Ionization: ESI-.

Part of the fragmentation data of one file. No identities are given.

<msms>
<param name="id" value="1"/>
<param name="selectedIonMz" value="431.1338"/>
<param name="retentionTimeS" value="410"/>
<mass_to_charge>431.135 427.139</mass_to_charge>
<y>100 3</y>
</msms>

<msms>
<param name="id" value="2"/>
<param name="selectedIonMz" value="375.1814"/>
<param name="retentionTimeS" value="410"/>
<mass_to_charge>375.181</mass_to_charge>
<y>100</y>
</msms>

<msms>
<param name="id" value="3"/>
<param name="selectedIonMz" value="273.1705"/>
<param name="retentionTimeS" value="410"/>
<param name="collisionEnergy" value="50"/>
<mass_to_charge>273.170 111.082 155.072</mass_to_charge>
<y>100 62 53</y>
</msms>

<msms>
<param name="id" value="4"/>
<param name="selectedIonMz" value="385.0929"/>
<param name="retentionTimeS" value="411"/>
<mass_to_charge>385.093</mass_to_charge>
<y>100</y>
</msms>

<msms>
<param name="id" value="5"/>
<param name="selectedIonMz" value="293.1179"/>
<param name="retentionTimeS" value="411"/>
<mass_to_charge>293.118</mass_to_charge>
<y>100</y>
</msms>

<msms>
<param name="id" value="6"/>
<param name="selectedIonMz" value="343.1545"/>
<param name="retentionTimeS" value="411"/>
<mass_to_charge>343.155</mass_to_charge>
<y>100</y>
</msms>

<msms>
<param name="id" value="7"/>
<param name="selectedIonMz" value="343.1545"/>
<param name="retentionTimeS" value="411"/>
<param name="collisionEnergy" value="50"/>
<mass_to_charge>343.155 229.144 315.171 285.116</mass_to_charge>
<y>100 3 3 3</y>
</msms>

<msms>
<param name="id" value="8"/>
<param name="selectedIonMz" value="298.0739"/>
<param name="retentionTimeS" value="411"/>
<mass_to_charge>298.072</mass_to_charge>
<y>100</y>
</msms>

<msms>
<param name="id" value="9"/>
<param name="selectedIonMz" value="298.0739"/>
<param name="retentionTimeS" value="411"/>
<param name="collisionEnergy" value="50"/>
<mass_to_charge>283.049 298.072 284.051</mass_to_charge>
<y>100 79 16</y>
</msms>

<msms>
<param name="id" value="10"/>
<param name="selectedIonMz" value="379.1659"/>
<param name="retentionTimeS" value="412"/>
<mass_to_charge>379.166</mass_to_charge>
<y>100</y>
</msms>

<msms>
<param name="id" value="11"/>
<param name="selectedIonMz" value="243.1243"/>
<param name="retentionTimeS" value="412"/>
<mass_to_charge>243.123</mass_to_charge>
<y>100</y>
</msms>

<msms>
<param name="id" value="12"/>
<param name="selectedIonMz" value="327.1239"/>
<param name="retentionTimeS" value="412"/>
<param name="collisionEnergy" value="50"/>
<mass_to_charge>312.102 327.123 313.104 297.075 309.117 294.096 298.080 283.097 203.076 190.065 294.084</mass_to_charge>
<y>100 47 32 32 15 11 11 9 8 8 5</y>
</msms>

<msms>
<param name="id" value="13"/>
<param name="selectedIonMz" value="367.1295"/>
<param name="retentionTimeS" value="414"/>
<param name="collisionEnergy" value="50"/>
<mass_to_charge>367.127 149.061 190.070 189.067 175.040 135.041 217.061 134.037 174.056 191.079 325.109</mass_to_charge>
<y>100 79 55 51 44 24 20 20 16 16 10</y>
</msms>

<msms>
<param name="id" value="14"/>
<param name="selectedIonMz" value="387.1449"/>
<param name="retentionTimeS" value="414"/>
<mass_to_charge>387.144</mass_to_charge>
<y>100</y>
</msms>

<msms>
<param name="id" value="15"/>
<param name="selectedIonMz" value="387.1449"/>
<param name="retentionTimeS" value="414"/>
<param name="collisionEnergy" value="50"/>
<mass_to_charge>387.109</mass_to_charge>
<y>100</y>
</msms>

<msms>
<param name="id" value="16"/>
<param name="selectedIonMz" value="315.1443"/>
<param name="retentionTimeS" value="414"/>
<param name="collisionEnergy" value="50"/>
<mass_to_charge>197.118 315.147 241.106 198.120 198.126</mass_to_charge>
<y>100 53 17 12 11</y>
</msms>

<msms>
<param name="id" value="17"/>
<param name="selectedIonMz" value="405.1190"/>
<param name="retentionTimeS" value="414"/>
<mass_to_charge>405.119</mass_to_charge>
<y>100</y>
</msms>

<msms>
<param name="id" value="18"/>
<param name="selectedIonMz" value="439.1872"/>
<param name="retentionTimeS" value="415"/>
<mass_to_charge>439.187</mass_to_charge>
<y>100</y>
</msms>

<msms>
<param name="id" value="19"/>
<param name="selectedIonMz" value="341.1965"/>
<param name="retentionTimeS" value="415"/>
<mass_to_charge>341.198</mass_to_charge>
<y>100</y>
</msms>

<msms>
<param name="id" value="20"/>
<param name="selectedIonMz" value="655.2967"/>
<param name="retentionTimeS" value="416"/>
<mass_to_charge>655.296</mass_to_charge>
<y>100</y>
</msms>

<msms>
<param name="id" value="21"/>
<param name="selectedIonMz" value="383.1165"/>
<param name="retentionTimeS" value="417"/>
<mass_to_charge>383.113 381.110</mass_to_charge>
<y>100 11</y>
</msms>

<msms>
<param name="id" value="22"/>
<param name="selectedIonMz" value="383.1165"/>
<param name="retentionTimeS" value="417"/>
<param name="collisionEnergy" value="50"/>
<mass_to_charge>352.096 383.111 368.091 337.072 353.068 353.098 309.077 338.086 338.077 254.062 324.101 337.079 249.060 294.055</mass_to_charge>
<y>100 56 53 43 39 31 22 20 10 9 7 7 7 7</y>
</msms>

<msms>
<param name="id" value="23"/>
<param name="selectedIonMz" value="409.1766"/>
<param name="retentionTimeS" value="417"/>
<mass_to_charge>409.177</mass_to_charge>
<y>100</y>
</msms>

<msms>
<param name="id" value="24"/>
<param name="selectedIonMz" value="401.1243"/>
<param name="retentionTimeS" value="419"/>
<mass_to_charge>401.125 399.113</mass_to_charge>
<y>100 8</y>
</msms>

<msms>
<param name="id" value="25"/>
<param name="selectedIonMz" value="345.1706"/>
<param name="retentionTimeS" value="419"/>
<mass_to_charge>345.171 343.176</mass_to_charge>
<y>100 1</y>
</msms>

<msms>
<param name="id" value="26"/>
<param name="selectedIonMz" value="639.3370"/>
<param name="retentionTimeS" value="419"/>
<mass_to_charge>639.338</mass_to_charge>
<y>100</y>
</msms>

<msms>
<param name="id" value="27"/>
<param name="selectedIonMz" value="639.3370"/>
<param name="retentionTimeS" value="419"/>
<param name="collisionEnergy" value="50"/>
<mass_to_charge>59.013 639.338 89.024 149.047</mass_to_charge>
<y>100 66 36 35</y>
</msms>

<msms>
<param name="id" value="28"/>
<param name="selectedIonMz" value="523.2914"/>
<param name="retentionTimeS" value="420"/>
<mass_to_charge>523.292</mass_to_charge>
<y>100</y>
</msms>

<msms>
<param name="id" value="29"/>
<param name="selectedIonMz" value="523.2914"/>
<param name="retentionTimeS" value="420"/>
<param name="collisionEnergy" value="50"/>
<mass_to_charge>112.987 477.215 59.014</mass_to_charge>
<y>100 49 33</y>
</msms>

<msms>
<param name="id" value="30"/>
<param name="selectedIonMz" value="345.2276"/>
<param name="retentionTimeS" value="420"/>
<mass_to_charge>345.228</mass_to_charge>
<y>100</y>
</msms>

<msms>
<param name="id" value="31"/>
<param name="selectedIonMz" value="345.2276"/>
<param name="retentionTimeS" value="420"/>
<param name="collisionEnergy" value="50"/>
<mass_to_charge>345.228 330.065 327.218 211.134</mass_to_charge>
<y>100 1 1 1</y>
</msms>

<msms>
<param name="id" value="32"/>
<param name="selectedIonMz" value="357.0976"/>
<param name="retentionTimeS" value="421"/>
<mass_to_charge>357.099</mass_to_charge>
<y>100</y>
</msms>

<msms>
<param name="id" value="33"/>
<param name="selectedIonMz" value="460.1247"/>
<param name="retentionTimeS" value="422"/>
<mass_to_charge>460.124 459.125</mass_to_charge>
<y>100 5</y>
</msms>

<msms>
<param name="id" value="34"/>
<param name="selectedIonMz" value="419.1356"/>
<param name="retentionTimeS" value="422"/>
<mass_to_charge>419.135</mass_to_charge>
<y>100</y>
</msms>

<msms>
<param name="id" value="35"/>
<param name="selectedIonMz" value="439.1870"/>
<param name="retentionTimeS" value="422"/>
<mass_to_charge>439.187 289.118</mass_to_charge>
<y>100 2</y>
</msms>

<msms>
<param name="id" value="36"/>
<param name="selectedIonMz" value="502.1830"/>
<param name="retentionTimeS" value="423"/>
<mass_to_charge>439.187 440.190 441.193 461.169 289.118 462.173 442.198</mass_to_charge>
<y>100 27 5 3 2 2 1</y>
</msms>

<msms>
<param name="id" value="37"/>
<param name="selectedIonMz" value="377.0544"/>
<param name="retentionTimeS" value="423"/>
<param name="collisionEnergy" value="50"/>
<mass_to_charge>96.959 377.055 209.082 297.098 194.059 122.974 179.038</mass_to_charge>
<y>100 26 23 15 14 11 7</y>
</msms>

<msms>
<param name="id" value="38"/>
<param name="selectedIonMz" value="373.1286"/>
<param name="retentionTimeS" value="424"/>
<mass_to_charge>373.129</mass_to_charge>
<y>100</y>
</msms>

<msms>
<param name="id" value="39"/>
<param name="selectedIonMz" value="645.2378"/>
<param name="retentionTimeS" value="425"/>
<mass_to_charge>645.233</mass_to_charge>
<y>100</y>
</msms>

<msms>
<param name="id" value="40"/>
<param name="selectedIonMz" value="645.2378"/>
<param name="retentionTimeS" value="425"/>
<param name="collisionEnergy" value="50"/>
<mass_to_charge>645.237 495.167 332.140 358.122 225.077 195.067 452.161 149.061 615.243 93.034 315.114 134.039 453.171</mass_to_charge>
<y>100 16 11 10 10 9 9 6 6 6 6 5 4</y>
</msms>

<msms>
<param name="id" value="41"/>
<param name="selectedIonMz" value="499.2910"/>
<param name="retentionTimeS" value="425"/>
<mass_to_charge>499.291</mass_to_charge>
<y>100</y>
</msms>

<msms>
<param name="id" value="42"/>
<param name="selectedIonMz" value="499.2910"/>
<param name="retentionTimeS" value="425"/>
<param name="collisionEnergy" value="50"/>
<mass_to_charge>44.998 499.297 46.000</mass_to_charge>
<y>100 21 9</y>
</msms>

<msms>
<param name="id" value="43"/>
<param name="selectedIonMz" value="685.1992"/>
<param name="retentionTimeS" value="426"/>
<mass_to_charge>685.198</mass_to_charge>
<y>100</y>
</msms>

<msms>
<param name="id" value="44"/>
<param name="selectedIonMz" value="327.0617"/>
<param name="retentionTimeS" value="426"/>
<mass_to_charge>276.019 196.061 277.021 278.015 278.024 197.064</mass_to_charge>
<y>100 11 11 5 3 1</y>
</msms>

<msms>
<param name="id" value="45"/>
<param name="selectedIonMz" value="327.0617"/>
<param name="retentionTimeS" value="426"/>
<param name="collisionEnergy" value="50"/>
<mass_to_charge>312.038 281.020 253.024 327.061 313.040 282.022 313.051 297.015 225.026 297.022 226.014 198.018 162.020</mass_to_charge>
<y>100 90 38 27 13 11 4 3 3 2 2 2 2</y>
</msms>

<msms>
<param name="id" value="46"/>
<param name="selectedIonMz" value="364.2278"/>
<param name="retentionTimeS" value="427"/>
<mass_to_charge>364.227</mass_to_charge>
<y>100</y>
</msms>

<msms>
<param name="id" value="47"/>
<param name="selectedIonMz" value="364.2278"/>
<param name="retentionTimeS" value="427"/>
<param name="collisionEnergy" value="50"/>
<mass_to_charge>364.228 278.192 279.195</mass_to_charge>
<y>100 98 16</y>
</msms>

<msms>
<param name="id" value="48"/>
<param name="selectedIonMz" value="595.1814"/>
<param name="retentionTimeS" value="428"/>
<mass_to_charge>345.228 346.232 347.228</mass_to_charge>
<y>100 19 3</y>
</msms>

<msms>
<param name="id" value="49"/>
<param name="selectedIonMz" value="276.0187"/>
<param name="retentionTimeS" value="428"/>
<mass_to_charge>196.061 197.064</mass_to_charge>
<y>100 13</y>
</msms>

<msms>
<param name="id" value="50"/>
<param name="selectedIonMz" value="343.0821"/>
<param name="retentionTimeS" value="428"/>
<mass_to_charge>279.114 276.018 293.093 343.082 280.117 196.061 277.021 295.108 309.124 315.159 331.191 301.180 294.096 327.061 219.139 321.124 309.087 289.119</mass_to_charge>
<y>100 74 31 22 21 9 9 7 7 7 6 6 6 5 5 5 5 4</y>
</msms>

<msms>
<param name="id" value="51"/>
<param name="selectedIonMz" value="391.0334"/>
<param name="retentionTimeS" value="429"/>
<mass_to_charge>343.083 344.087 344.078 345.094</mass_to_charge>
<y>100 21 16 9</y>
</msms>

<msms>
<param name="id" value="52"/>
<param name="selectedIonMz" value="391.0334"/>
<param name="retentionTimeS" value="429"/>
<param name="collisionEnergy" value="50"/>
<mass_to_charge>96.959 223.063 391.039</mass_to_charge>
<y>100 55 28</y>
</msms>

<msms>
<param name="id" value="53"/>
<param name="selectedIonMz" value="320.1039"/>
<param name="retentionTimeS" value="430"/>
<mass_to_charge>320.104</mass_to_charge>
<y>100</y>
</msms>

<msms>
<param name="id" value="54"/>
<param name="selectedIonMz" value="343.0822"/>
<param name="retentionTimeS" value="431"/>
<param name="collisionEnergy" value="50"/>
<mass_to_charge>343.083 284.069 328.061 241.048 285.068 269.042 329.060</mass_to_charge>
<y>100 28 24 14 11 11 10</y>
</msms>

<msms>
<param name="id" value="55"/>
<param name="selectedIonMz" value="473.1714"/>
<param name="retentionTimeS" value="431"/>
<mass_to_charge>473.171</mass_to_charge>
<y>100</y>
</msms>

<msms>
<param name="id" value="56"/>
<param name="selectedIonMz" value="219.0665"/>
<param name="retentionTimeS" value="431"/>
<mass_to_charge>219.067</mass_to_charge>
<y>100</y>
</msms>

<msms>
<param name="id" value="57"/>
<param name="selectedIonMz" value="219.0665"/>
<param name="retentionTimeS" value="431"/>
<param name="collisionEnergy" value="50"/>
<mass_to_charge>219.065 119.051</mass_to_charge>
<y>100 36</y>
</msms>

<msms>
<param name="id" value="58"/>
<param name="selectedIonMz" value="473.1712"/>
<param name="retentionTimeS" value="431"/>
<mass_to_charge>439.188 276.019 473.172 351.135 443.161 440.191 347.187 219.067 320.103 331.191 419.135 361.023 325.203 279.114 409.176 357.099 277.022 196.061</mass_to_charge>
<y>100 87 82 32 26 26 26 22 20 20 19 19 16 16 13 13 12 12</y>
</msms>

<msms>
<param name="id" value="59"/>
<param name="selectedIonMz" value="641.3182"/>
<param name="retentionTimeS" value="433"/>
<mass_to_charge>641.319 637.323 638.327</mass_to_charge>
<y>100 43 11</y>
</msms>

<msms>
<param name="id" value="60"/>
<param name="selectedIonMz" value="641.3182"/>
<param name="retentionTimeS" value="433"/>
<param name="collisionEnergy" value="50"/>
<mass_to_charge>641.318</mass_to_charge>
<y>100</y>
</msms>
